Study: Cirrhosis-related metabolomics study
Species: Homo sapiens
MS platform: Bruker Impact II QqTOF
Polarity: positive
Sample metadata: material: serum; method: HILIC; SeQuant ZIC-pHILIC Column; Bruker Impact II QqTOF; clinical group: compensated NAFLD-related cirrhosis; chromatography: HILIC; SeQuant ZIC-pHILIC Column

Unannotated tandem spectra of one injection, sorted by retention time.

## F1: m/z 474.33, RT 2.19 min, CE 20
89.06(100)|474.34(57)|133.09(54)|103.08(46)|457.31(40)|147.11(30)|472.36(25)|455.33(22)|177.12(14)|101.06(13)|87.05(11)|191.13(9)|117.10(9)|458.31(8)

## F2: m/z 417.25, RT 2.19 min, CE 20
257.18(100)|385.23(65)|215.13(32)|229.15(28)|89.06(19)|103.08(17)|403.24(16)|171.11(16)|398.29(14)|399.25(11)|133.09(11)|189.12(10)|125.10(10)|258.18(8)

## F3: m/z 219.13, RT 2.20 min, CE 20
113.06(100)|91.06(33)

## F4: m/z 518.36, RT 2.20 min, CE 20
89.06(100)|518.36(71)|133.09(59)|103.08(53)|516.38(37)|147.11(34)|501.34(21)|177.12(19)|499.36(16)|101.06(13)|191.13(11)|101.10(10)|87.05(9)|161.12(9)

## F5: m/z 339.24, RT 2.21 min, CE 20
89.06(100)|325.23(92)|103.08(59)|133.09(42)|147.11(36)|337.25(34)|319.23(28)|101.06(26)|69.07(23)|81.07(20)|83.09(20)|71.09(19)|95.09(18)|191.13(18)

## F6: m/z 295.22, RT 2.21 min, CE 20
103.08(100)|89.06(99)|101.06(68)|95.09(41)|81.07(38)|147.11(36)|281.20(32)|157.06(31)|71.09(31)

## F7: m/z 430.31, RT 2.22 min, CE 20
229.15(100)|89.06(97)|413.28(87)|133.09(72)|399.24(66)|430.31(50)|103.08(35)|147.11(26)|257.18(22)|177.12(15)|414.29(14)|171.11(13)|191.13(12)|87.05(11)

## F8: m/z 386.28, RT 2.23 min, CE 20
89.06(100)|369.26(95)|133.09(52)|103.08(35)|147.11(27)|386.28(19)|370.26(17)|101.06(13)|177.12(11)|191.13(11)|87.05(8)|117.10(7)|161.12(7)|205.15(6)

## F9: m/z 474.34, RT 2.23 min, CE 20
89.06(100)|474.33(75)|133.09(64)|457.31(44)|103.08(35)|147.11(25)|458.31(15)|177.12(14)|455.33(13)|472.36(12)|87.05(9)|191.13(9)|101.06(9)|117.10(7)

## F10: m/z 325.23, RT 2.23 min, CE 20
117.10(100)|325.22(72)|309.23(61)|93.07(52)|89.06(50)|101.06(48)|121.11(39)|95.09(36)|79.06(35)|105.07(28)|143.09(28)|175.14(27)|133.09(27)|131.09(27)

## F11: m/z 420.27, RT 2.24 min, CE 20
257.18(100)|385.23(54)|215.13(31)|171.11(15)|258.19(15)|229.15(15)|403.24(14)|386.23(11)|129.06(9)|189.12(9)|69.07(7)|89.06(7)|125.10(7)|275.19(7)

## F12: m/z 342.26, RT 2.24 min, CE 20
89.06(100)|325.23(97)|103.08(59)|133.09(51)|147.11(39)|191.13(19)|326.23(11)|101.06(10)|87.05(8)|161.12(7)|205.15(7)|267.19(5)|326.17(5)|147.12(5)

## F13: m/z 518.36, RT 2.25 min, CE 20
89.06(100)|518.36(93)|133.09(73)|103.08(39)|501.33(26)|147.11(25)|516.38(25)|177.12(20)|499.35(14)|191.13(12)|502.34(9)|103.04(9)|87.05(9)|101.06(9)

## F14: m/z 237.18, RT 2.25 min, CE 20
113.06(100)|101.06(17)|103.08(15)|89.06(15)|69.04(10)

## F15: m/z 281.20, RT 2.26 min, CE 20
113.06(100)|101.06(52)|89.06(36)|81.07(35)|95.09(34)|103.08(34)|149.03(21)|109.11(19)|67.06(19)|83.09(17)|69.07(16)|115.08(16)|147.11(14)

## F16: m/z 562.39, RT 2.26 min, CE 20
89.06(100)|133.09(88)|562.39(87)|560.41(62)|103.08(55)|147.11(34)|177.12(25)|545.36(16)|191.13(15)|101.10(14)|87.05(13)|101.06(12)|103.04(11)|559.89(9)

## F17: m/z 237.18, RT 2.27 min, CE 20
113.06(100)|103.08(29)|101.06(19)|89.06(18)|117.10(8)|114.07(8)|69.04(7)|95.09(6)|87.05(5)|73.07(5)

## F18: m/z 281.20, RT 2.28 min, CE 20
113.06(100)|89.06(93)|101.06(66)|95.09(63)|103.08(46)|81.07(43)|67.06(41)|115.08(31)|69.07(25)|147.11(22)|149.03(22)

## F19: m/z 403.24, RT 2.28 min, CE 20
257.18(100)|201.12(22)|371.21(22)|229.15(20)|89.06(16)|384.28(12)|103.08(12)|171.11(12)|125.10(10)|69.07(10)|389.22(9)|189.12(8)|115.04(8)|258.19(7)

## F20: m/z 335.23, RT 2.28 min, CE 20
335.23(100)|317.22(95)|151.12(92)|319.23(89)|121.07(68)|67.06(68)|95.09(67)|81.04(64)|69.07(63)|95.05(59)|107.05(58)|299.21(52)|93.07(47)|81.07(47)

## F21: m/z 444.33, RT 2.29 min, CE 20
89.06(100)|427.30(82)|444.32(68)|103.08(54)|133.09(48)|413.26(39)|147.11(34)|257.18(29)|428.30(17)|101.06(15)|191.13(12)|125.10(12)|171.11(10)|243.16(9)

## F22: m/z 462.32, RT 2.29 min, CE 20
427.28(100)|257.18(63)|445.29(27)|428.28(24)|171.11(22)|89.06(14)|125.10(11)|258.18(10)|189.12(10)|133.09(8)|446.29(7)|429.28(5)|239.17(5)|460.32(5)

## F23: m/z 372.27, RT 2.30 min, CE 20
89.06(100)|355.24(70)|133.09(58)|103.08(24)|177.12(16)|95.09(16)|353.26(15)|69.07(14)|356.24(12)|147.11(12)|372.27(11)|117.10(11)|81.07(11)|87.05(10)

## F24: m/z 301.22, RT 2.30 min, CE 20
301.22(100)|117.07(91)|113.06(81)|81.07(77)|93.07(75)|91.06(65)|105.07(64)|89.06(56)|131.09(50)|95.09(50)|129.08(44)|143.09(42)|79.06(38)|67.06(33)

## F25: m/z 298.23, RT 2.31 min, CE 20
89.06(100)|103.08(74)|281.20(53)|147.11(51)|161.12(13)|93.07(12)|87.05(12)|205.15(10)|131.09(10)|117.07(10)|95.09(9)|101.06(9)|67.06(9)|91.06(9)

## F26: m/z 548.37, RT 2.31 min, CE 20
89.06(100)|133.09(85)|546.39(75)|548.37(43)|103.08(41)|147.11(34)|177.12(27)|529.37(22)|530.20(21)|87.05(15)|191.13(15)|103.04(13)|529.22(13)|548.23(12)

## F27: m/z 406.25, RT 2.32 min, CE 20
257.18(100)|201.12(27)|371.21(23)|229.15(23)|389.22(15)|258.18(15)|115.04(14)|171.11(13)|243.16(9)|189.12(9)|69.07(8)|275.19(7)|125.10(6)|87.05(5)

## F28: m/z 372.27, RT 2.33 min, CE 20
89.06(100)|355.24(92)|133.09(81)|103.08(22)|147.11(16)|356.24(16)|177.12(13)|191.13(13)|372.27(12)|95.09(10)|81.07(10)|101.06(9)|353.26(9)|161.12(7)

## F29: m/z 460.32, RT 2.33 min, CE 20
427.28(100)|257.18(69)|445.29(24)|89.06(22)|171.11(21)|428.28(21)|133.09(14)|460.32(13)|443.29(10)|189.12(10)|125.10(10)|103.08(10)|258.18(9)|147.11(7)

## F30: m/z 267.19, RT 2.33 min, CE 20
117.10(100)|89.06(46)|101.06(44)|98.99(43)|251.19(30)|133.09(18)
